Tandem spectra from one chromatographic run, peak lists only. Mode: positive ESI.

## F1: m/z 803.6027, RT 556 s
405.2979|1000; 423.3083|529; 406.3006|206; 403.2818|174; 424.3111|111;
407.3109|68; 419.2761|57; 401.2664|50; 404.2850|47; 184.0732|21;
421.3266|18; 402.2703|16; 420.2830|15; 425.3158|15; 363.2878|12;
408.3162|11

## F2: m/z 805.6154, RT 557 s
405.2980|1000; 406.3015|248; 423.3086|222; 424.3116|49; 407.3048|37;
403.2823|32; 125.0205|16

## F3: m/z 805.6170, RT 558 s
405.2976|1000; 423.3086|455; 406.3015|258; 424.3115|119; 407.3036|40;
425.3131|19; 125.0208|18

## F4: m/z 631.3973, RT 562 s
505.3895|1000; 506.3929|397; 121.1022|201; 265.2539|99; 339.2898|86;
507.3957|85; 241.1431|82; 139.1107|68; 95.0871|44; 135.1160|38;
266.2566|35; 123.1159|33; 167.1037|32; 247.2414|31; 575.2697|30;
149.0991|29; 149.1325|29; 183.0480|28; 81.0722|25; 153.1254|22;
109.1014|20; 111.1184|20

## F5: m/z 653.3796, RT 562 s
527.3704|1000; 653.3794|645; 528.3733|372; 148.9975|292; 347.1844|158;
545.3806|114; 417.2597|112; 651.3149|112; 585.4141|106; 345.1704|102;
505.3820|95; 469.2685|80; 371.1201|73; 529.3778|64; 531.3971|63;
195.0645|62; 619.2561|60; 651.4263|59; 193.1260|58; 546.3918|56;
109.1030|54; 586.4042|46

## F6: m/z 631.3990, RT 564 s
505.3906|1000; 506.3926|260; 121.1005|235; 241.1433|109; 339.2883|87;
183.0413|63; 135.1154|57; 265.2539|57; 139.1115|48; 507.3983|45;
247.2419|45; 575.2709|37; 107.0874|31; 83.0880|31; 97.1005|29;
167.1085|26; 317.2491|25

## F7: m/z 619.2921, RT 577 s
561.2864|1000; 540.0073|874; 477.9900|412; 562.2885|354; 558.0162|334;
619.2919|326; 475.9926|190; 393.9694|169; 593.2766|146; 413.9777|126;
415.9739|124; 455.9881|114; 331.9541|81; 461.2338|76; 351.9590|64;
563.2958|56; 541.0067|51; 459.2198|50; 460.2290|47; 575.2656|44;
353.9559|44; 289.9423|43

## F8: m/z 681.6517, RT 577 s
381.3846|1000; 645.6307|841; 646.6331|413; 382.3887|261; 364.3576|207;
100.1134|73; 663.6375|73; 647.6348|67; 365.3595|66; 681.6484|28;
383.3885|25; 664.6403|22; 117.1374|13; 627.6108|11; 645.5319|11

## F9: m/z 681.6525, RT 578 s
381.3841|1000; 645.6317|815; 646.6326|422; 382.3896|282; 364.3558|225;
647.6367|88; 663.6455|75; 365.3584|69; 100.1143|48; 383.3970|46

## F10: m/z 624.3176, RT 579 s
621.3087|1000; 622.3118|530; 561.2875|240; 562.2904|105; 622.0291|71;
593.2781|38; 461.2333|22; 563.2932|22; 533.2560|18; 460.2263|18;
624.3174|16; 594.2811|15

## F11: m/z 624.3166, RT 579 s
621.3083|1000; 622.3114|525; 561.2870|272; 562.2899|120; 622.0281|50;
593.2775|44; 461.2333|27; 563.2934|25; 533.2557|22; 460.2260|22;
594.2803|18; 624.3166|16; 505.2243|11; 575.2656|11; 589.2817|10;
459.2194|10; 462.2384|10

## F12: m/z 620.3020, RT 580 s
561.2870|1000; 562.2897|351; 593.2784|149; 461.2332|82; 460.2264|72;
533.2563|67; 563.2930|61; 540.0063|51; 594.2809|48; 575.2651|41;
589.2802|40; 459.2189|39; 505.2256|32; 462.2395|29; 473.2341|28;
592.2700|25; 487.2502|22; 447.2186|21; 477.9885|21; 620.3002|20;
547.2689|20; 534.2594|19

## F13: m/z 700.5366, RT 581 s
248.2375|1000; 184.0728|372; 502.4620|316; 262.2519|256; 520.4727|197;
249.2399|187; 236.2386|137; 266.2485|112; 272.2603|90; 219.2101|89;
490.4616|87; 682.5260|79; 261.2434|69; 503.4656|66; 521.4744|65;
504.4714|57; 231.2147|55; 263.2558|53; 250.2493|49; 260.2405|40;
280.2607|38; 491.4701|38

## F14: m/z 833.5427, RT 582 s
833.5412|1000; 787.4954|574; 747.4667|430; 815.5258|353; 788.5010|302;
523.3221|279; 748.4727|261; 816.5348|240; 707.4377|224; 705.4494|210;
595.3448|192; 738.4530|169; 706.4634|119; 708.4413|116; 778.4873|106;
745.4836|106; 373.1050|105; 665.4256|105; 614.3274|103; 651.4058|94;
596.3516|91; 301.0889|89

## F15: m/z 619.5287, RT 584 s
561.2874|1000; 562.2901|366; 540.0061|297; 558.0148|120; 477.9888|120;
393.9695|64; 455.9888|63; 475.9951|62; 601.5188|57; 563.2934|52;
593.2853|51; 461.2330|49; 593.3043|48; 575.2666|45; 415.9729|45;
619.5276|43; 460.2255|41; 413.9771|40; 533.2512|38; 547.2690|29;
331.9537|27; 541.0098|25

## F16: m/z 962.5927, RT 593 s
962.5901|1000; 681.3483|70; 683.3615|52; 608.2654|43; 353.2684|41;
617.5128|39; 684.3656|33; 682.3620|32; 339.2878|28; 960.6743|25;
279.2306|18; 337.2671|18; 960.5870|17; 944.5776|13; 959.5523|13;
599.5032|13; 820.5873|13

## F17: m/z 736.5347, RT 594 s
736.5339|1000; 184.0756|11; 482.3060|8; 734.5564|7; 733.5544|7;
277.1790|6

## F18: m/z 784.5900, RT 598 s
184.0737|1000; 782.6049|126; 784.5957|104; 781.4593|95; 655.4586|94;
185.0772|76; 782.4642|39; 656.4578|35; 781.5713|35; 781.6072|33;
657.4994|27; 657.4609|22; 295.1531|22; 339.2893|16; 121.0672|15;
186.0775|15; 340.2928|14; 124.9988|13; 307.1488|13; 499.2068|13;
619.5170|13

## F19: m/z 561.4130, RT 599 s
561.4145|1000; 282.2786|226; 311.2585|191; 310.3130|151; 223.1284|93;
559.5184|69; 339.2878|53; 559.4115|51; 335.2573|50; 281.2980|46;
257.1761|46; 279.1602|45; 309.3260|42; 340.2951|39; 135.1228|39

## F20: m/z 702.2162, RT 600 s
355.0688|1000; 299.0611|585; 359.0284|521; 223.0628|455; 356.0723|437;
285.0104|327; 371.1042|312; 429.0888|234; 184.0726|226; 357.0685|193;
225.0433|174; 281.0527|160; 360.0294|149; 300.0637|133; 167.0555|126;
341.0186|124; 445.1191|109; 301.0578|100; 297.0840|96; 224.0647|91;
430.0898|79; 361.0282|74

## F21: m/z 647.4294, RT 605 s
521.4213|1000; 522.4218|329; 339.2914|142; 645.4722|120; 95.0865|98;
183.0412|98; 137.1337|80; 491.4196|79; 519.4041|77; 523.4294|76;
257.1768|59; 518.3876|58; 121.1009|53; 183.1382|49; 265.2499|49;
109.1007|48; 644.5327|46; 135.1147|45; 247.2441|42; 147.1131|40;
165.1309|38; 593.2822|38

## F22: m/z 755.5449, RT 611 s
755.5423|1000; 184.0731|610; 753.5274|565; 313.2729|411; 335.2585|294;
261.2214|139; 314.2768|107; 573.4879|94; 677.5128|83; 336.2618|69;
401.2654|66; 574.4939|53; 675.4987|49; 243.2130|45; 651.4933|45;
653.5107|43; 678.5115|37; 135.1158|34; 95.0863|34; 262.2221|32;
693.5045|30; 695.5238|30

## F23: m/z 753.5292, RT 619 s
184.0736|1000; 345.1685|554; 401.2663|427; 347.1834|374; 182.0548|223;
264.1326|218; 311.2570|205; 335.2601|145; 195.0623|144; 753.5286|124;
221.0782|106; 348.1848|100; 375.2504|96; 346.1706|89; 402.2714|88;
359.1848|69; 214.0433|66; 261.2219|59; 349.1943|59; 306.1796|49;
571.4747|49; 125.0206|48

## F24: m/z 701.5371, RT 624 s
347.2580|1000; 337.2732|317; 348.2619|245; 421.2945|234; 319.2641|188;
701.5350|163; 683.5275|146; 305.2476|127; 264.2684|90; 338.2769|79;
422.2983|77; 439.3073|71; 684.5281|70; 207.1383|62; 698.5480|60;
306.2499|46; 329.2479|43; 320.2664|42; 699.5544|40; 263.1990|30;
184.0734|30; 365.2694|29

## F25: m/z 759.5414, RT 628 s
184.0731|1000; 759.5402|306; 347.1834|101; 756.5579|90; 757.5556|90;
348.1854|64; 635.4259|48; 185.0765|43; 339.2898|38; 195.0635|38;
421.2567|35; 477.2776|34; 349.1984|29; 424.3203|29; 645.4659|28;
636.4417|28; 615.4965|27; 182.0561|26; 743.4601|23; 277.1795|21;
617.4592|19; 340.2912|18

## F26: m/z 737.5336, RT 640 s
401.2666|1000; 402.2689|243; 737.5331|177; 359.2551|136; 403.2786|80;
360.2616|45; 735.5240|44; 613.4500|27; 277.1784|23; 734.5679|21;
461.2837|18; 249.1873|14; 679.4496|14; 678.5519|14; 611.4693|13;
734.5214|12; 404.2837|11; 357.2393|11; 614.4504|11; 680.4429|10

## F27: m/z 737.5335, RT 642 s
401.2660|1000; 737.5346|283; 402.2711|212; 359.2561|171; 277.1787|65;
734.5494|56; 735.5233|54; 137.0602|53; 613.4480|50; 735.5772|49;
611.4653|48; 403.2815|46; 593.4560|37; 360.2657|34; 148.9998|30;
614.4448|27; 612.4663|27; 249.1848|25; 311.2541|25; 720.4638|22;
719.4619|22; 125.0218|21

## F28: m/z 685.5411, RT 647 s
331.2633|1000; 685.5406|515; 337.2745|228; 332.2666|218; 303.2700|162;
405.3008|147; 333.2768|75; 349.2719|69; 406.3049|47; 338.2771|42;
179.1424|40; 423.3102|40; 177.1283|38; 263.2355|38; 304.2708|37;
133.1021|31; 561.4510|30; 163.1483|23; 109.1026|23; 350.2742|22;
682.5556|22; 424.3172|22

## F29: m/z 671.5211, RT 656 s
671.5239|1000; 545.3823|300; 611.4697|53; 669.5015|50; 339.2906|47;
309.2416|36; 283.2653|29; 546.3807|27; 612.4883|23

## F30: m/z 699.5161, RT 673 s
639.4964|1000; 697.5369|566; 640.4983|397; 641.5033|92; 696.5333|55;
339.2885|39; 335.2583|38; 311.2951|34; 571.4689|33; 300.2703|29;
637.5175|28; 360.2925|27; 318.2793|25; 572.4750|24; 362.3069|24;
337.2718|18; 301.2156|18; 277.2521|18; 302.2903|16; 357.2417|16;
475.8222|15; 301.2845|14

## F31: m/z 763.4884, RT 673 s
637.4801|1000; 745.4765|759; 148.9983|707; 761.5324|696; 763.4920|583;
619.4706|484; 746.4800|458; 635.4653|383; 620.4739|350; 638.4841|287;
761.4724|231; 597.4869|129; 760.5776|125; 639.4926|116; 403.2795|112;
705.5364|111; 401.2668|111; 636.4661|108; 703.5336|94; 701.5184|87;
598.4907|81; 467.2561|79

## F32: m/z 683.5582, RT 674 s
683.5596|1000; 681.5371|111; 401.2661|77; 680.5355|44; 167.0705|20;
402.2678|17

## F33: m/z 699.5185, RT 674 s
639.4962|1000; 640.4996|423; 697.5388|229; 641.5032|84; 696.5547|74;
645.3650|63; 339.2896|36; 357.2371|33; 335.2592|30; 300.2681|27;
571.4774|21; 301.2159|17; 121.0652|16; 319.2591|16; 646.3713|16;
318.2825|14; 147.1171|13; 303.2635|13; 340.2951|12; 337.2689|12;
105.0694|11; 361.2731|11

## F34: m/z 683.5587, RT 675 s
683.5563|1000; 681.5420|310; 680.5227|224; 629.3650|105; 584.4744|103;
329.2522|93; 402.2767|93; 401.2610|92; 399.2441|92; 386.3387|80;
551.3224|76; 583.4720|71

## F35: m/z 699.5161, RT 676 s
639.4946|1000; 640.4993|502; 697.5341|429; 696.5376|172; 645.3658|128;
641.5031|89; 263.2023|87; 339.2883|76; 571.4736|71; 300.2678|61;
337.2699|59; 318.2826|54; 321.2780|49; 360.2878|48; 301.2149|44;
646.3624|39; 109.1022|37; 121.1005|35; 362.2983|34; 357.2408|34;
460.3444|34; 572.4771|32

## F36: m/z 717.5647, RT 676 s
717.5647|1000; 714.5357|48; 715.5516|47; 357.2380|45; 615.5267|31;
597.4861|23; 715.4887|19; 662.5480|18; 334.2780|16; 495.2697|15;
658.5659|15; 359.2570|14; 660.5489|14; 361.2768|14; 616.5303|13;
657.5458|12

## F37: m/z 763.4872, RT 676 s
745.4778|1000; 637.4792|907; 148.9974|772; 761.5320|666; 619.4694|566;
763.4941|535; 635.4664|517; 761.4690|386; 638.4840|365; 746.4823|305;
620.4759|268; 636.4680|243; 597.4918|228; 760.5673|202; 747.4828|146;
641.5145|109; 401.2596|105; 639.4857|88; 467.2591|85; 184.0741|81;
759.5609|76; 598.4948|68

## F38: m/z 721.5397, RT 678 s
721.5386|1000; 597.4866|348; 718.5662|165; 719.5232|156; 598.4913|137;
359.2544|32; 445.2905|31; 541.4604|27; 551.3300|24; 717.5682|22;
663.5413|20; 662.5392|18; 588.3903|18; 599.5078|18; 495.2628|16;
337.2781|16; 361.2778|16; 719.6418|16; 523.4466|14; 661.5132|14;
149.1339|13; 659.4998|13

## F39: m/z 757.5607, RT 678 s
757.5623|1000; 184.0741|327; 755.5458|91; 635.4629|85; 754.5573|58;
496.3658|50; 631.4935|50; 641.5033|49; 148.9986|48; 597.4816|41;
636.4759|39; 460.3409|39; 619.4808|35; 401.2697|33; 637.4783|32;
697.5483|31; 642.5159|29; 655.5274|29; 636.5372|27; 293.2158|21;
497.3755|21; 337.2743|21

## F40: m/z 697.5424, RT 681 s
697.5376|1000; 695.5227|192; 419.2758|102; 318.2806|94; 445.2918|91;
694.5349|83; 311.2960|55; 300.2707|53; 360.2907|47; 121.0669|36;
361.2780|28; 319.2860|27; 639.4879|25; 571.4759|24; 301.2700|23;
362.2813|21; 636.5370|21; 335.2607|21

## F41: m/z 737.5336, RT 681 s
737.5331|1000; 377.2641|62; 613.4789|54; 375.2519|53; 735.4676|48;
735.5042|46; 403.2796|45; 677.5094|45; 734.5786|43; 609.4437|42;
611.4609|39; 277.2166|32; 735.5776|29; 678.5139|26; 615.4972|26;
401.2616|24; 476.3382|24; 376.2579|22; 275.2385|22; 337.2640|21;
614.4823|20; 678.5575|20

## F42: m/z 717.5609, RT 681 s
717.5651|1000; 715.5495|89; 321.2774|88; 714.5800|60; 714.5448|57;
303.2669|55; 445.2939|41; 615.5331|36; 618.4876|32; 619.5042|30;
660.5144|29; 361.2627|27

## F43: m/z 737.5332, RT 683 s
737.5323|1000; 613.4799|93; 403.2774|73; 735.5250|69; 678.5309|64;
734.5673|60; 375.2524|58; 677.5153|57; 101.0737|56; 719.4781|55;
734.4470|54; 611.4351|50; 301.2507|43; 277.2205|41; 609.4528|40;
721.4694|39; 614.4777|37; 571.4751|37; 133.1013|36; 476.3535|36;
135.1147|35; 303.2766|35

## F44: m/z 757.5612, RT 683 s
757.5632|1000; 184.0728|432; 635.4659|334; 301.2508|299; 754.5736|228;
496.3578|223; 403.2796|207; 636.5445|155; 755.5852|155; 755.5482|148;
236.1538|134; 401.2661|122; 303.2643|95; 109.1028|92; 395.2768|89;
629.4771|88; 637.4767|83; 280.2612|80; 613.4842|76; 631.4951|75

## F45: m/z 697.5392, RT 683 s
697.5394|1000; 695.5289|264; 321.2799|233; 318.2808|153; 337.2685|143;
311.3006|112; 694.5214|112; 303.2679|104; 694.5773|95; 300.2686|91;
636.5336|88; 571.4684|71; 419.2806|57

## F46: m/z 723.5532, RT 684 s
723.5536|1000; 445.2929|230; 361.2715|68; 446.2960|60; 721.5369|23;
362.2757|20; 597.4879|13; 663.5297|12; 447.3008|9; 664.5338|7;
598.4882|5

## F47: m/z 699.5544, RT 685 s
699.5537|1000; 697.5368|74; 321.2816|26; 696.5519|25; 337.2700|20;
303.2660|13; 401.2638|12; 571.4673|10; 119.0872|9; 311.2957|8;
639.5251|8; 318.2834|7; 338.2755|7; 572.4665|7; 640.5372|6;
322.2777|6

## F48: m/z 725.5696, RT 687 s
725.5692|1000; 723.5536|64; 363.2875|36; 597.4861|13; 665.5493|10;
364.2909|10; 722.5428|8; 587.4645|7; 361.2724|5; 666.5504|5

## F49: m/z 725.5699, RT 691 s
723.5527|1000; 725.5668|448; 597.4871|152; 598.4888|78; 361.2743|63;
722.5555|54; 685.4445|46; 663.5265|26; 686.4505|24; 662.5581|22;
445.2904|19; 599.5012|18; 683.4183|17

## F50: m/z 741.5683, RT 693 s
739.5485|1000; 741.5590|432; 738.5474|195; 613.4832|125; 400.2840|83;
681.5144|78; 377.2700|68; 403.2818|63; 614.4828|52; 682.5226|47;
618.5226|40; 615.4631|39; 679.5354|37; 358.2780|34; 277.2151|33;
379.2824|32; 401.2663|30; 616.4836|27; 680.5704|27; 378.2717|26;
337.2776|26; 359.2853|26

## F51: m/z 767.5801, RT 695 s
765.5659|1000; 767.5779|432; 403.2850|95; 705.5562|69; 764.5499|58;
638.4788|56; 148.9979|47; 620.4695|40; 764.4930|40; 706.5378|39;
764.4504|34; 638.4406|33; 746.4831|31; 404.2847|26; 639.4802|24;
765.4512|23

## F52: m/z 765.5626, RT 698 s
765.5637|1000; 403.2849|159; 404.2787|47; 265.2533|35; 763.5437|31;
705.5364|27

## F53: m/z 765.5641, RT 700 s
765.5646|1000; 403.2815|166; 763.5499|124; 637.4785|101; 763.4686|82;
745.4811|80; 148.9995|69; 710.5828|62; 619.4670|62; 638.4688|50;
762.5602|49; 405.2957|46; 404.2836|43; 648.5352|43; 746.4818|42;
121.0645|36; 636.4655|36; 707.5584|32; 705.5512|30; 762.4825|24;
708.5701|23; 620.4744|19

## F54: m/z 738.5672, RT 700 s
358.2732|1000; 400.2857|915; 738.5573|912; 681.5428|417; 377.2678|376;
736.5770|367; 379.2827|360; 401.2663|359; 300.2690|286; 618.5257|265;
735.6313|244; 356.2924|227; 148.9986|218; 735.5782|210; 613.4807|209;
678.5400|191; 735.5367|191; 577.5169|189; 615.4924|187; 403.2822|185;
611.4163|183; 619.5255|181

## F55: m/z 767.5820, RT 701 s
767.5815|1000; 765.5678|175; 710.5872|131; 121.0662|80; 405.2978|74;
764.5826|72; 708.5626|43; 707.5624|41; 711.5880|41; 403.2843|32;
764.4722|29; 406.2978|26; 406.3390|25; 590.5406|24; 649.5403|20;
638.4484|20; 648.5419|18; 448.3556|17; 404.3025|16; 682.5957|16;
712.5970|16; 301.2576|13

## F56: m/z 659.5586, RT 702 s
659.5582|1000; 657.5430|106

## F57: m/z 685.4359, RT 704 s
685.4358|1000; 685.5729|8

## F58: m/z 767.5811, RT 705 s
765.5641|1000; 767.5791|423; 403.2826|187; 101.0716|146; 404.2840|60;
707.5529|49; 102.0744|29; 405.2968|27; 705.5409|25; 708.5633|19;
706.5495|12; 148.9979|11; 685.4364|10

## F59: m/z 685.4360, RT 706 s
685.4361|1000

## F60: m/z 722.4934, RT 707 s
685.4359|1000; 686.4394|253; 607.3918|157; 551.3289|157; 663.4543|119;
495.2661|116; 608.3953|65; 552.3305|59; 664.4565|49; 496.2698|39;
439.2041|21; 609.3976|10; 687.4447|10; 497.2743|10

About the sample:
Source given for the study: food metagenome
Mass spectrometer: maXis
Study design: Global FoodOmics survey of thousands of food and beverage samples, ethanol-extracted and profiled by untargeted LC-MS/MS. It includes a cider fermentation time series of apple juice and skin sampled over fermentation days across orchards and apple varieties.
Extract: ethanol-water
Method: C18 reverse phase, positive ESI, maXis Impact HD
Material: food
Data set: GFOP - Food - Plate1-26;28
